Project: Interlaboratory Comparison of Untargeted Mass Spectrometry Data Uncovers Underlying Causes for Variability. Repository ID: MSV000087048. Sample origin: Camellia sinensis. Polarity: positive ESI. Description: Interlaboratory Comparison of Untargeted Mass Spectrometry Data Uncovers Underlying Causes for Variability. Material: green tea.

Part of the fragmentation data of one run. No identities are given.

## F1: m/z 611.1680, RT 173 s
dominant (over 60%): m/z 303.0503
major (25 to 60%): m/z 139.0393	262.1055	400.1414
minor (5 to 25%): m/z 129.0531	151.0370	153.0175	250.1123	251.1121	263.1132	289.0677	290.0741	304.0528	304.0734	313.0327	317.0598	327.0880	328.0968	355.0800	356.0696	398.0937	400.1213	401.1335	403.9989	570.1511	571.1674	577.1259	595.2169
trace (up to 5%): m/z 127.0331	291.0512	292.0797	429.0798	444.1047	464.1421	495.0091	570.1825

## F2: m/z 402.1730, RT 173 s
dominant (over 60%): m/z 250.1078
minor (5 to 25%): m/z 205.0499	251.1106	262.1080	384.1442
trace (up to 5%): m/z 123.0443	177.0550	206.0521	217.0496	229.0521	252.1125	263.1119	274.1083	311.0914	339.0872	385.1484

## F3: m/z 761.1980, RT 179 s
dominant (over 60%): m/z 289.0702	301.0710	303.0872	319.0816
major (25 to 60%): m/z 123.0443	139.0403	285.0754	439.1032
minor (5 to 25%): m/z 151.0399	153.0194	163.0393	273.0772	286.0788	290.0742	291.0854	302.0730	304.0886	307.0782	307.0920	320.0863	423.1072	440.1036	441.1191	443.0974	455.0993	456.0962	457.1126	458.1172	471.0899	593.1251	594.1377	609.1243
trace (up to 5%): m/z 424.1082	472.0942	575.1169	610.1246

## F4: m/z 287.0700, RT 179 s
dominant (over 60%): m/z 139.0399
minor (5 to 25%): m/z 121.0302	123.0444	140.0433	151.0403	153.0203	163.0402	165.0557	205.0480	269.0428
trace (up to 5%): m/z 111.0085	125.0244	135.0479	147.0445	162.0316	175.0379	179.0350	206.9335	206.9731	213.0539	241.0519	247.0530	258.0804	259.0602	271.0558	273.0720

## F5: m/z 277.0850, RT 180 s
dominant (over 60%): m/z 139.0400
minor (5 to 25%): m/z 140.0433	151.0397	163.0394	203.0706	231.0657	259.0602
trace (up to 5%): m/z 105.0343	127.0401	139.0732	147.0442	153.0190	161.0604	189.0547	197.0600	215.0701	232.0695	241.0506	260.0647

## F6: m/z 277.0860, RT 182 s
dominant (over 60%): m/z 139.0397
minor (5 to 25%): m/z 140.0427	151.0395	163.0395	203.0721	231.0651	259.0607
trace (up to 5%): m/z 127.0393	152.0433	153.0174	187.0756	189.0547	191.0700	197.0604	204.0763	215.0714	217.0511	232.0694	241.0547	260.0650

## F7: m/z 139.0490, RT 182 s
dominant (over 60%): m/z 98.9622	102.0140
major (25 to 60%): m/z 98.9869	111.0458	121.0279
minor (5 to 25%): m/z 56.9642	65.0390	67.0556	69.0026	76.9981	79.0203	80.9727	83.0504	94.0451	95.0500	97.0298	100.9581	101.9994	110.0707	112.0410	115.0519	116.9762	121.9725	123.0139
trace (up to 5%): m/z 86.0046	100.9425	101.0421	114.0441

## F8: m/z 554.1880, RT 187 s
dominant (over 60%): m/z 250.1083
minor (5 to 25%): m/z 205.0495	251.1109	262.1078	273.0768	282.0974	384.1443
trace (up to 5%): m/z 123.0444	206.0536	250.1532	252.1140	263.1092	264.0884	274.1096	339.0862	385.1476	402.1547	416.1356

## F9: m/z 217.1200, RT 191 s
dominant (over 60%): m/z 155.0709	173.0815
major (25 to 60%): m/z 111.0446
minor (5 to 25%): m/z 83.0494	89.0594	101.0607	127.0760	156.0742	174.0847	189.0919	199.0962
trace (up to 5%): m/z 55.0543	83.0860	85.0655	87.0442	89.0243	111.0798	112.0484	113.0590	129.0563	131.0841	137.0616	157.0681	159.0803	174.0670	175.0818	177.0913	201.0900

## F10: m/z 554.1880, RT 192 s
dominant (over 60%): m/z 262.1080
major (25 to 60%): m/z 250.1080	384.1443
minor (5 to 25%): m/z 263.1116	339.0867	385.1474
trace (up to 5%): m/z 123.0443	189.0544	205.0495	217.0502	238.1074	251.1110	262.1535	264.1132	311.0917	340.0891	402.1525

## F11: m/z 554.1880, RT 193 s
dominant (over 60%): m/z 262.1077
major (25 to 60%): m/z 384.1440
minor (5 to 25%): m/z 250.1069	263.1105	339.0854	385.1470
trace (up to 5%): m/z 123.0451	153.0186	189.0554	205.0484	217.0501	238.1089	251.1086	264.1133	311.0912	340.0872	386.1536	402.1518

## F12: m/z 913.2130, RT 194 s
dominant (over 60%): m/z 285.0756	301.0714
major (25 to 60%): m/z 123.0447	139.0393	289.0706	423.1079	439.1026	455.0965	471.0921	609.1235
minor (5 to 25%): m/z 151.0392	163.0396	273.0758	286.0798	290.0750	302.0732	303.0842	319.0822	424.1078	440.1065	443.0970	456.1014	457.1078	459.0889	472.0958	573.1398	593.1291	594.1313	610.1239
trace (up to 5%): m/z 124.0487	153.0180	175.0388	274.0782	444.1006	460.0969	743.1492

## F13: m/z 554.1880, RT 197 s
dominant (over 60%): m/z 250.1076
minor (5 to 25%): m/z 205.0502	251.1104	262.1079	384.1443
trace (up to 5%): m/z 153.0180	206.0528	217.0501	252.1160	263.1104	339.0855	385.1502	402.1565

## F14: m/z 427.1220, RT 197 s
dominant (over 60%): m/z 107.0499	139.0391
major (25 to 60%): m/z 153.0189
minor (5 to 25%): m/z 108.0537	140.0437	149.0599	151.0408	257.0807	275.0897
trace (up to 5%): m/z 107.0785	150.0631	154.0132	154.0291	167.0318	239.0726	258.0844	276.0957	277.0978	303.0822

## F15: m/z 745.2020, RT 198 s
dominant (over 60%): m/z 285.0750	303.0860
major (25 to 60%): m/z 123.0442	289.0701	291.0863	301.0702	423.1065	441.1175
minor (5 to 25%): m/z 139.0396	151.0390	163.0389	273.0767	286.0801	290.0753	302.0747	304.0883	424.1096	442.1198	443.0961	455.0959	593.1287	594.1343
trace (up to 5%): m/z 124.0478	153.0188	165.0583	274.0756	287.0562	292.0899	305.0943	425.0826	437.0842	444.1046	456.0991	575.1127	575.1650	577.1307

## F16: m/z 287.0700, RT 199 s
dominant (over 60%): m/z 139.0397	163.0386
major (25 to 60%): m/z 123.0443	153.0188
minor (5 to 25%): m/z 111.0094	147.0452	165.0528	179.0384	179.0735	189.0551	205.0502	206.9422	207.0611	231.0655	247.0593	249.0467	271.0639
trace (up to 5%): m/z 164.0367	208.9757	213.0508	261.0770

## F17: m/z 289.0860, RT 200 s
dominant (over 60%): m/z 139.0399
major (25 to 60%): m/z 153.0182	163.0401
minor (5 to 25%): m/z 111.0075	123.0448	140.0426	147.0418	151.0391	164.0393	179.0697	205.0502	207.0657	271.0645
trace (up to 5%): m/z 124.0493	125.0506	145.0319	160.9416	161.0604	165.0565	169.0639	177.0576	179.0325	187.0366	188.0397	203.0607	206.9414	231.0239	231.0666	237.0586	247.0637	249.0289	249.0501	251.0450	255.0735	261.0419	271.0167

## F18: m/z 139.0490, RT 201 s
dominant (over 60%): m/z 98.9615	102.0118
major (25 to 60%): m/z 98.9849	100.9591	121.0287
minor (5 to 25%): m/z 60.9842	65.0398	79.0199	80.9744	83.0521	97.0411	99.9655	102.0201	108.0357	108.9620	109.0392	110.0717	111.0435	115.0548	116.0561	116.9688	122.0297	122.0618	125.0215	128.0593
trace (up to 5%): m/z 76.9988	80.0231	97.9682	100.9801	101.9330	102.0678	121.0506

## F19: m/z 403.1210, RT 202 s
dominant (over 60%): m/z 367.0824
major (25 to 60%): m/z 283.0599	337.0706
minor (5 to 25%): m/z 284.0639	313.0709	314.0704	338.0745	339.0803	349.0715	368.0858	385.0921
trace (up to 5%): m/z 139.0382	149.0600	153.0183	163.0743	183.0653	217.0521	250.1051	271.0572	274.0807	291.0477	295.0593	297.0784	307.0622	313.0431	321.0777	322.0769	325.0667	343.0814	350.0752	367.0344	367.1306	369.0913	384.1466	385.1225	386.0963

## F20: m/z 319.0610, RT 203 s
dominant (over 60%): m/z 167.0347
minor (5 to 25%): m/z 123.0446	147.0446	165.0551	168.0365
trace (up to 5%): m/z 139.0399	148.0494	151.0411	153.0217	158.9986	165.0224	166.0568	179.0292	179.0385	195.0972	197.0447	209.0450	241.0339	261.0358	275.0487	289.0706	301.0723	303.0415

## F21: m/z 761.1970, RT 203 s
dominant (over 60%): m/z 301.0703	303.0868
major (25 to 60%): m/z 289.0716	439.1020	441.1166	609.1216
minor (5 to 25%): m/z 139.0419	151.0384	163.0396	290.0759	291.0831	291.0959	302.0746	304.0891	307.0831	319.0796	423.1085	440.1070	442.1244	457.1107	459.0911	471.0937	591.1479	610.1289
trace (up to 5%): m/z 123.0441	153.0225	273.0729	277.0715	285.0731	305.0877	455.0970	460.0970	469.1087	472.0887	593.1398	761.1972

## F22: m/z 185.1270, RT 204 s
dominant (over 60%): m/z 84.9602	88.0185	98.9729	125.0970	126.0321	141.0597	142.0628	145.0300	153.0175	161.0961
major (25 to 60%): m/z 88.0263	97.0981	99.9679	101.9476	113.9643	115.0573	121.0061	125.0433	131.0838	133.0663	139.0048	143.0855	143.9553	145.1038	154.0034	157.0643	160.0927	161.0317	161.0617	167.0354

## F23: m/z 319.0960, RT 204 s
dominant (over 60%): m/z 167.0347
minor (5 to 25%): m/z 123.0439	147.0451	165.0556	168.0391	197.0448
trace (up to 5%): m/z 119.0513	131.0491	139.0406	147.1198	148.0471	151.0377	153.0162	163.0409	163.0748	165.0170	169.0388	176.0327	177.0588	179.0045	179.0353	209.0331	209.0448	217.0592	220.0343	223.0262	225.0206	238.0310	241.0440	273.1904	275.0554	279.0580	291.1036	301.0338	301.0707	303.0380

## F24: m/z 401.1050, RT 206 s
dominant (over 60%): m/z 139.0408	263.0558
major (25 to 60%): m/z 153.0179	235.0549	235.0698	250.1072	337.0899	355.0836
minor (5 to 25%): m/z 131.0450	150.8915	167.0762	177.0543	217.0251	229.0441	234.0515	236.0690	251.1102	255.0633	262.1013	262.1153	275.0513	281.0611	283.0650	299.0614	323.0563	355.0641	358.1424	367.0736	367.0897	368.0840	373.0982	383.0810	383.1502	384.1478	385.0901	388.2050

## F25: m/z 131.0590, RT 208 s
dominant (over 60%): m/z 103.0541	113.9648
minor (5 to 25%): m/z 68.9929	77.0398	77.9983	79.0006	83.0124	86.0977	87.0061	88.0015	91.0267	97.9506	104.0594	105.0691	106.0695	122.9640
trace (up to 5%): m/z 79.0614	84.0401	88.9811	89.0069	107.0543	112.9647	117.0560	121.9669	127.9582	129.0694

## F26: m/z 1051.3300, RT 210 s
dominant (over 60%): m/z 309.0974
major (25 to 60%): m/z 147.0451	303.0502
minor (5 to 25%): m/z 145.0502	279.0876	291.0858	304.0553	310.1007	441.1402	455.1562
trace (up to 5%): m/z 85.0286	111.0453	115.0391	127.0404	129.0563	133.0512	147.0678	148.0488	163.0604	165.0546	179.0553	225.0749	243.0866	261.0930	273.0994	279.1130	280.0892	292.0900	293.1028	311.1028	405.1183	442.1435	456.1593	587.1949	611.1319	611.1564

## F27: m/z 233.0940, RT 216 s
dominant (over 60%): m/z 193.9308	195.0884
major (25 to 60%): m/z 152.9058	175.9203	195.9368
minor (5 to 25%): m/z 103.0278	115.9409	117.9209	118.9246	131.0908	132.9429	133.0708	133.9473	134.9202	138.0631	138.0734	147.0827	149.9473	150.9503	151.0428	158.9977	161.0035	161.1389	163.9414	165.9388	169.1027	170.9159	171.0288	175.9123	176.9273	179.1068	191.0648	192.0653	196.0061	205.0484	231.0647

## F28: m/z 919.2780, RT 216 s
dominant (over 60%): m/z 309.0970
major (25 to 60%): m/z 145.0506	147.0453	303.0500
minor (5 to 25%): m/z 85.0298	127.0355	148.0489	163.0589	291.0916	304.0528	310.0979	310.1135	311.1001	327.0990	455.1518
trace (up to 5%): m/z 129.0533	133.0480	139.0369	145.1132	151.0405	153.0231	165.0552	179.0627	209.1150	255.0846	292.0879	293.1066	303.0819	429.1117	437.1406	449.1166	465.1000	497.1602	553.1027	562.1989	701.7239

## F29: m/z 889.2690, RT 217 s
dominant (over 60%): m/z 147.0448	309.0971
major (25 to 60%): m/z 303.0504
minor (5 to 25%): m/z 85.0289	129.0552	148.0482	165.0544	279.0872	291.0869	304.0532	310.1007	441.1404
trace (up to 5%): m/z 71.0496	115.0393	127.0394	147.0686	225.0772	243.0865	261.0750	261.1011	275.0933	292.0895	293.0981	293.1117	309.1354	311.0989	425.1449	442.1316	455.1532	456.1553	587.1970	588.2070	611.1364

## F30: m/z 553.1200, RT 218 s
dominant (over 60%): m/z 383.0765
major (25 to 60%): m/z 139.0391	233.0441
minor (5 to 25%): m/z 153.0214	205.0483	234.0488	257.0456	384.0802	385.0805	415.0652
trace (up to 5%): m/z 140.0432	147.0450	163.0376	229.0469	235.0564	245.0434	250.1079	258.0478	262.1149	347.0632	355.0764	365.0659	366.0664	401.0865	402.0851	403.1324	416.0703

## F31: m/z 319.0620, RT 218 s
dominant (over 60%): m/z 147.0478	153.0180
major (25 to 60%): m/z 151.0377	213.1160	259.0760
minor (5 to 25%): m/z 57.9419	91.0545	107.0855	153.0907	155.0167	163.0754	167.0323	169.0516	179.0287	198.8624	221.0227	236.0382	236.8241	239.0905	244.0739	248.0315	256.0862	263.7273	280.8233	291.1135	301.0652	301.0796	310.8137	316.0053

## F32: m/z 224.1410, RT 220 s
dominant (over 60%): m/z 165.0547
major (25 to 60%): m/z 93.0703	121.0650
minor (5 to 25%): m/z 79.0550	97.9690	101.9511	141.9599	166.0585
trace (up to 5%): m/z 58.0641	60.0821	77.0362	81.0693	91.0558	94.0733	98.9716	99.9693	103.0536	113.9394	119.0496	122.0643	141.9335	147.1154	167.0695	174.9695	182.9613	189.1071

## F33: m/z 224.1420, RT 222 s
dominant (over 60%): m/z 165.0549
major (25 to 60%): m/z 93.0711	121.0649
minor (5 to 25%): m/z 79.0545	97.9700	101.9492	141.9617	166.0591
trace (up to 5%): m/z 58.0643	77.0364	86.0974	91.0551	94.0729	98.9595	105.0710	120.0528	137.9617	138.0924	138.9460	141.9351	142.9777	143.9669	158.9993	159.0200	163.0774	167.0721	181.9934	182.9581	195.0872	197.0752

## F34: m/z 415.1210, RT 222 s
dominant (over 60%): m/z 283.0623	353.1050
major (25 to 60%): m/z 107.0508	287.0911	365.1047	367.0806	379.0789	397.0918
minor (5 to 25%): m/z 115.0403	139.0401	163.0834	167.0716	235.0583	250.1051	259.0545	275.0984	277.0771	284.0565	284.0705	285.0725	287.0714	295.0783	299.0909	341.1000	349.0628	351.0872	361.0637	361.0845	371.1176	373.1709	383.1009	383.1179	397.1574	398.0930	399.0735	407.2086

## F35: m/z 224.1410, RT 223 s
dominant (over 60%): m/z 165.0553
major (25 to 60%): m/z 121.0653
minor (5 to 25%): m/z 79.0555	93.0704	97.9694	101.9497	141.9622	166.0600
trace (up to 5%): m/z 58.0670	77.0401	86.0986	94.0715	97.0988	99.9707	109.1009	113.9636	119.0506	120.0532	123.0709	125.0608	137.9658	138.9712	140.9638	141.9315	142.9744	142.9847	149.0221	151.0425	165.0819	167.0666	167.0779	182.1481	182.9626	182.9728	199.1770	203.0762

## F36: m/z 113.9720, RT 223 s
dominant (over 60%): m/z 58.0644	59.0730	77.0383
major (25 to 60%): m/z 77.0448
minor (5 to 25%): m/z 71.0269	72.9337	74.9372	75.9866	89.0397	92.0008	95.0155

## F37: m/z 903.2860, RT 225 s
dominant (over 60%): m/z 309.0970
major (25 to 60%): m/z 147.0453	287.0562
minor (5 to 25%): m/z 85.0288	145.0503	148.0476	163.0622	288.0588	291.0864	310.1006	455.1545
trace (up to 5%): m/z 111.0507	127.0392	129.0564	133.0494	147.0690	165.0558	179.0562	229.0683	231.0653	255.0889	273.0952	275.0905	289.0706	292.0917	293.1014	311.1020	419.1336	456.1604	595.1483	596.1409	617.2164

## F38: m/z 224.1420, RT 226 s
dominant (over 60%): m/z 165.0558
major (25 to 60%): m/z 93.0704	121.0659
minor (5 to 25%): m/z 79.0541	97.9699	101.9516	141.9589	166.0565
trace (up to 5%): m/z 58.0664	60.0816	91.0566	94.0742	98.9693	98.9828	113.9639	119.0504	120.0539	122.0710	126.0225	137.9630	138.9690	140.9684	141.9382	142.9779	143.9591	148.0720	151.0407	171.0433	173.0349	182.8978	182.9641	183.9638	185.0502	209.1208	210.0724

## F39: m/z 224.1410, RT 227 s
dominant (over 60%): m/z 165.0549
major (25 to 60%): m/z 93.0701
minor (5 to 25%): m/z 79.0548	97.9693	101.9517	121.0656	122.0676	141.9592	166.0588
trace (up to 5%): m/z 58.0642	60.0815	77.0441	80.0588	91.0566	93.0975	94.0743	95.0469	99.9671	119.0490	123.0159	126.0745	133.0912	137.9640	138.9736	141.9368	142.9800	164.0366	165.0865	167.0685	167.0972	180.0821

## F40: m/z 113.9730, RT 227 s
dominant (over 60%): m/z 58.0618	59.0765	74.0957	77.0338	77.0436	80.9761	89.0368	92.0006
major (25 to 60%): m/z 58.0677	71.0664	71.9549	72.9390	74.9380	81.9984	103.9431
